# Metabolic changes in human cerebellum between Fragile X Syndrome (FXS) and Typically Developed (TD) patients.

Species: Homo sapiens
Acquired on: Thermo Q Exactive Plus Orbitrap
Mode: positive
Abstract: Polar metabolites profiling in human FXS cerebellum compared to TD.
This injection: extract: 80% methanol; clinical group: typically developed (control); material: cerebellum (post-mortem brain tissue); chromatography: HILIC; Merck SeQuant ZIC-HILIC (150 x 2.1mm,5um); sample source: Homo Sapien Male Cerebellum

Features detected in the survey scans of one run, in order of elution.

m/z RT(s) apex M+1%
173.092 335 4.2e4 -
142.097 335 3.5e4 -
240.142 335 3.5e4 -
220.095 335 3.1e4 -
164.136 335 3.0e4 -
270.085 335 2.7e4 -
275.124 336 1.7e5 -
239.106 336 1.4e5 -
357.188 336 9.5e4 -
133.099 336 7.5e4 -
169.133 336 4.8e4 -
111.044 336 4.4e4 -
221.074 336 4.0e4 -
171.100 336 3.7e4 -
110.060 336 3.3e4 -
132.077 336 2.7e4 -
97.065 336 2.4e4 -
106.087 338 2.0e5 -
84.081 338 8.6e4 -
156.042 338 7.2e4 -
663.452 338 5.4e4 -
127.073 338 5.1e4 -
369.428 338 4.1e4 -
97.085 338 3.1e4 -
536.164 338 2.9e4 -
377.229 338 2.6e4 -
332.096 339 6.1e4 -
559.150 339 6.0e4 -
266.013 339 5.0e4 -
561.474 339 4.9e4 -
334.002 339 4.8e4 -
174.014 339 4.4e4 -
180.102 339 4.4e4 -
181.014 339 4.2e4 -
200.201 339 3.5e4 -
308.280 339 3.2e4 -
328.296 339 2.8e4 -
502.157 341 6.5e4 -
214.180 341 2.9e4 -
610.183 341 2.4e4 -
247.092 342 1.9e5 -
309.042 342 1.2e5 -
150.052 342 1.0e5 -
141.066 342 9.4e4 -
151.056 342 6.7e4 -
274.092 342 4.2e4 -
157.984 342 4.0e4 -
206.067 342 3.9e4 -
337.072 342 3.6e4 -
255.155 342 3.2e4 -
290.269 342 3.0e4 -
218.139 342 2.9e4 -
98.985 342 2.7e4 -
252.048 344 1.1e5 -
190.107 344 1.0e5 -
194.022 344 1.0e5 -
758.220 344 5.5e4 -
113.060 344 4.6e4 -
231.111 344 4.4e4 -
125.082 344 4.3e4 -
200.165 344 4.2e4 -
244.190 344 4.0e4 -
143.082 344 3.9e4 -
216.080 344 3.6e4 -
158.992 344 2.9e4 -
140.107 344 2.6e4 -
160.116 344 2.2e4 -
118.080 345 1.9e5 -
247.005 345 1.5e5 -
118.095 345 1.1e5 -
87.027 345 1.1e5 -
212.084 345 1.0e5 -
209.069 345 8.4e4 -
132.081 345 7.7e4 -
355.029 345 7.1e4 -
377.010 345 7.0e4 -
164.092 345 5.5e4 -
285.083 345 3.7e4 -
386.159 345 3.6e4 -
278.248 345 3.4e4 -
172.112 345 3.2e4 -
154.086 345 3.2e4 -
89.079 347 2.6e5 -
251.054 347 1.2e5 -
151.058 347 1.2e5 -
159.092 347 1.1e5 -
203.015 347 6.9e4 -
144.081 347 6.7e4 -
193.095 347 6.7e4 -
161.096 347 6.4e4 -
105.057 347 6.3e4 -
106.049 347 5.6e4 -
285.181 347 4.1e4 -
134.031 347 3.7e4 -
228.123 347 3.6e4 -
461.138 347 3.3e4 -
245.970 347 3.2e4 -
251.070 347 2.8e4 -
176.075 347 2.6e4 -
148.043 348 2.5e5 -
